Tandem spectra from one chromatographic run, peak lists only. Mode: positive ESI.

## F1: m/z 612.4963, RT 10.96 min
m/z 312.2987[100];313.3017[89];311.2954[79];133.0863[8].

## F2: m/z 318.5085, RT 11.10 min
m/z 95.1190[100];127.1456[79];299.8471[26];207.2394[15];99.0584[10];191.2106[9];110.1352[8];102.0920[7];170.1733[6];106.1300[5];66.0656[5];193.1220[5].

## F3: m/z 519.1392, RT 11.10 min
m/z 281.0518[100];299.0620[54];149.0452[51];344.9772[23];107.0493[22];415.0390[17];147.0659[16];326.9670[14];234.0522[13];179.1062[13];221.0852[8];306.1081[8];223.9071[7];459.1477[6];341.0177[6];240.2348[6];359.0248[5];346.3347[5];94.9881[5];180.1677[5];191.8282[4];139.1481[4].

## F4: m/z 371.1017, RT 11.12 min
m/z 285.0107[100];355.0710[82];266.9999[62];281.0522[10];149.0450[6];299.0622[5];268.9801[4].

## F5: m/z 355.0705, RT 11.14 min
m/z 266.9804[100];337.2519[22];284.9815[20];225.1155[13];295.2158[10];239.0864[9];311.3748[9];309.2699[7];319.3405[6];268.9832[6];297.1466[6];339.1795[5];126.9928[5];312.3539[4];299.2104[4];281.2621[4];209.1682[3];336.3557[3].

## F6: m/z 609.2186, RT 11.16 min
m/z 324.2303[100];323.2270[98];133.0862[19];342.2408[16];341.2380[14];325.2344[13];311.2954[12];312.3044[7];120.0490[6];490.8958[6];495.8658[5];171.1556[5];392.7182[5];314.7640[5];110.8870[5];581.1307[5];286.8906[5];173.8511[5];463.1688[5];293.0005[5];217.1196[4].

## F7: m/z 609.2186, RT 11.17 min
m/z 591.2411[100];324.2923[82];323.1786[80];555.2191[68];549.2993[48];311.3253[33];551.3356[30];592.3417[29];555.8213[29];550.5236[24];325.2526[24];548.4117[14];547.1629[12];479.3660[10];505.7926[10];502.8544[10];565.2650[9];521.2203[8];534.8317[8];546.2983[8];543.4572[8];303.0366[8];423.4281[7];509.4967[7];365.2188[7];573.3993[7];574.4647[7];341.3012[7];312.3882[7];600.5248[7];408.2106[6];481.0325[6];487.5077[6];577.3376[6];421.3383[6];425.9244[6].

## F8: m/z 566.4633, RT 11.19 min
m/z 549.4183[100];311.3030[21];548.7960[12].

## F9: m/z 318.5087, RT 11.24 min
m/z 95.0851[100];301.1328[42];300.0198[35];159.1390[19];112.0931[18];254.1942[15];243.0498[11];238.1403[11];315.3913[11];108.0860[9];169.2156[7];146.1714[5];97.0331[5];147.1301[5];259.8947[5];190.1931[4];136.1395[4];199.0852[4];157.1161[4].

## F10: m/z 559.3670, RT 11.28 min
m/z 541.4549[100];501.3189[64];499.4482[63];503.3127[53];542.4552[46];473.9936[33];540.5353[30];459.3831[27];500.6977[26];371.1628[25];523.4749[24];488.0624[23];427.3568[22];510.3863[21];327.2482[20];369.2371[20];522.5734[18];349.1261[17];471.5666[17];283.1958[16];513.5360[16];353.1746[15];493.5306[15];385.2780[14];490.3977[14];241.0497[14];423.2282[14];387.3413[14];373.2803[13];543.0688[12];443.3423[11];340.2245[11];498.8441[11];525.3306[10];496.3629[10];243.1194[9].

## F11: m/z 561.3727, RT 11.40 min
m/z 502.2165[100];501.1998[100];505.2664[88];543.2365[83];504.3090[56];433.7402[43];434.4730[37];503.1632[35];494.9981[31];431.1975[20];487.0841[17];361.2647[15];499.5302[14];475.9683[14];517.4323[13];525.0265[13];428.3482[13];445.3093[12];477.2158[12];544.2930[12];488.4217[11];526.0776[10];490.7124[9];325.0539[8];463.2444[8];429.2468[7];359.2478[7];473.3288[7];455.8266[7];240.8960[7];371.1352[7];415.2758[7];334.7891[7];518.5718[7];441.2448[6];552.6164[6].

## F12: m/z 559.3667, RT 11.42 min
m/z 503.2250[100];559.3629[23];541.5179[13];504.1611[6];550.5613[6];540.8635[6];542.4857[5];499.5282[4];445.1776[4];427.2915[4].

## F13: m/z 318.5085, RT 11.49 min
m/z 95.1231[100];301.2624[27];300.1852[20];143.1455[18];169.0521[15];99.0998[14];157.1516[13];263.0311[12];232.8120[11];280.1552[6];256.2717[6];141.1113[6];243.0983[5];101.1024[5];98.1288[5];290.2289[4];258.1358[4];260.2630[3].

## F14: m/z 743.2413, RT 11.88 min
m/z 725.2816[100];682.9683[68];685.1544[39];675.3013[35];669.3115[32];552.8495[30];726.2548[27];658.2680[26];683.8546[21];525.4511[20];564.4367[19];311.2107[19];611.4222[18];613.1804[18];655.4022[18];687.3762[18];605.4651[17];590.7832[16];657.2184[15];515.3303[15];711.6091[14];469.1185[14];312.3118[14];708.4695[13];621.3415[13];679.6642[12];401.1458[12];524.2809[12];459.3375[11];184.0481[11];705.1935[11];527.1374[11];710.3018[11];637.5054[11];337.1765[11];699.1720[11].

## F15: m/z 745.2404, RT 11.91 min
m/z 727.5195[100];728.6223[36];685.2753[35];524.8755[30];726.7163[19];679.2141[16];684.3004[15];687.2217[13];689.3193[13];701.3174[12];707.1063[11];642.5312[11];477.3588[10];709.8564[10];713.4638[10];737.1820[9];688.2744[9];427.3950[8];229.7737[8];265.3003[8];668.5624[7];517.0081[7];682.9246[7];508.5385[7];667.7902[7];333.1197[7];660.2173[7];219.1951[7];670.5024[6];629.2620[6];480.8644[6];503.1217[6];709.1240[6];607.3985[5];267.2053[5];627.2784[5].

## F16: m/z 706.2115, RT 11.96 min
m/z 671.1570[100];447.0650[38];449.1459[28];688.2980[24];670.5369[21];431.0968[20];373.1075[17];448.0763[17];299.1371[16];375.0942[13];647.7573[12];433.1454[12];689.4907[11];357.0302[10];620.8994[9];655.0298[8];223.0685[8];374.1245[8];225.0820[8];372.2406[7];687.1896[7];224.1222[7];430.2046[7];283.1523[7];281.9363[7];643.0443[6];358.1483[5];226.1378[5];662.3998[5];207.9888[4];646.0872[4];667.6064[4];445.2001[4];599.3772[4];298.1278[4];380.3150[4].

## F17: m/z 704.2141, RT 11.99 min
m/z 669.1887[100];447.1394[54];373.1394[41];668.5244[37];445.1371[32];431.1092[27];429.1036[24];694.8166[22];446.1879[22];695.6574[21];371.2523[15];686.8174[14];521.1700[13];685.5179[9];430.0152[8];653.2086[8];372.1340[8];298.9931[8];644.2794[8];297.1398[8];224.1734[7];652.5445[7];281.0808[6];610.6885[6];684.6981[5];465.0988[5];569.9620[5];641.2080[5];315.1270[5];225.1209[5];566.6590[5];357.1195[5];443.7117[4];687.4999[4];283.2185[4];209.2018[4].

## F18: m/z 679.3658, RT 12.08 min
m/z 662.4433[100];661.4146[47];619.3398[15];621.2988[13];612.8880[9];594.1551[8];635.1398[8];458.7986[7];591.1820[7];547.1401[6];531.7776[6];320.7884[6];283.2181[6];663.0814[6];549.4061[5];361.1781[5];643.0637[5];650.3905[5];295.1458[5];487.9905[5];617.3102[5];363.1968[5];579.2245[5];603.0034[4];419.0499[4];597.1693[4];611.4460[4];423.1560[4];605.3268[4];644.1804[4];647.5311[4];651.9974[4];339.1838[4];634.2811[3];528.1786[3];580.0002[3].

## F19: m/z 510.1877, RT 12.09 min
m/z 237.0801[100];239.0766[75];238.0806[36];223.0522[4];454.1265[4];313.0958[4];510.1926[4].

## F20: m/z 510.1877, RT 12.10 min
m/z 461.1151[100];237.0641[13];239.0202[11];238.0732[5];460.2824[4].

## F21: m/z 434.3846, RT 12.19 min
m/z 417.3459[100];416.3286[13].

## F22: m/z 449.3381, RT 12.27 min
m/z 431.2671[100];433.1015[40];389.1846[29];413.4821[25];432.1898[19];391.2630[15];290.2516[13];365.0690[13];393.1833[11];390.3196[10];141.1248[10];291.2274[9];405.1562[8];403.3907[8];315.3663[8];309.2006[7];428.9758[6];379.3588[5];319.3138[5];237.1253[5];440.1496[5];361.1977[5];414.4170[5];441.0241[5];169.1133[5];337.1655[5];251.2431[5];289.2239[4];99.1212[4];85.1107[4];347.1793[4];339.0959[4];345.1779[4];364.3354[4];142.1877[4];399.8432[4].

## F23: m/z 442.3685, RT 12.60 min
m/z 357.1479[100];424.3674[24];309.2779[17];289.2566[8];310.9814[6];377.2700[6];361.0222[6];125.8760[6];101.9737[5];209.1956[5];137.9113[5];115.1349[5].

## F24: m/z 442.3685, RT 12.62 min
m/z 424.3759[100];425.2361[57];357.1358[57];385.2019[25];382.1802[22];383.1507[21];407.3146[21];384.2268[19];311.1794[13];406.4718[12];358.1594[12];400.3077[11];387.2558[11];309.2372[11];433.7986[10];313.1602[10];398.2355[9];183.1006[9];315.3066[9];330.2493[8];354.2952[8];412.4789[8];369.1930[8];380.3859[8];197.1478[7];401.2838[7];310.2347[6];312.1098[6];255.0995[6];239.2007[5];157.1970[5];316.0587[5];342.3588[5];360.3949[5];227.2781[5];219.1174[5].

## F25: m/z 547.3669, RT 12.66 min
m/z 547.3690[100];530.3649[85];529.2540[80];487.1420[27];370.8324[23];489.3003[20];459.3845[15];210.1406[14];265.0714[8];461.2858[7];488.2691[6];515.3727[6];435.2277[5];184.1602[5];512.3682[5];414.6851[5];469.0879[5];417.3971[5];415.3442[5];503.5519[5];462.0798[4];413.3495[4];502.8926[4];511.3159[4];345.2142[4];505.2630[4];519.1277[4];373.2142[4];337.3294[4];253.2084[4];349.0951[3];538.4297[3];453.3869[3];537.8000[3];443.4726[3];339.3122[3].

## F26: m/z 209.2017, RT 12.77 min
m/z 191.0692[100];149.0683[55];166.9808[45];139.1742[24];163.1350[14];151.1508[13];152.1227[9];181.1308[9];135.0270[5];124.0808[5];113.1132[5];133.1664[4].

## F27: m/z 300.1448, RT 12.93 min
m/z 283.1483[100];282.2099[46];240.2093[14];240.9957[9];255.2176[6];212.1959[5];237.2653[5];242.1947[5];183.2105[5];258.1446[5];165.1520[5];257.1739[5];254.1756[5];199.2545[4];215.0031[4];168.0619[4];140.0242[3].

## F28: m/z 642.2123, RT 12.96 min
m/z 355.0711[100];237.0802[50];281.0530[24];285.0108[19];299.0624[18];341.0186[17];223.0643[14];267.0016[11];359.0322[9];429.0906[9];371.1119[7];149.0463[7];215.2415[6];122.8584[5];527.5514[5];495.8155[5];622.6555[5];141.1653[4].

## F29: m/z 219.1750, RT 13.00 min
m/z 163.2146[100];201.1165[67];159.0843[52];177.2256[49];203.1355[37];191.2093[20];57.0437[19];161.1440[15];123.1329[11];202.0441[7];157.1138[6];109.1270[5];137.1448[5];135.1036[4];178.1701[4];121.1480[4].

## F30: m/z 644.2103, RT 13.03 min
m/z 595.0793[100];373.0847[25];371.0986[15];447.1740[13];609.2744[13];357.0936[11];372.0612[10];593.8649[8];223.1108[5];627.5656[5];225.0505[5];446.1472[5];355.0607[5];579.0676[5];356.1957[3];445.1489[3].

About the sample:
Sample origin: Homo sapiens
Acquired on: LTQ Velos ETD
Clinical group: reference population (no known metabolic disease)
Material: cerebrospinal fluid
Method: lipidomics LC-MS/MS positive mode
Project: Undiagnosed Disease Network Study Results, CSF lipidomics and metabolomics
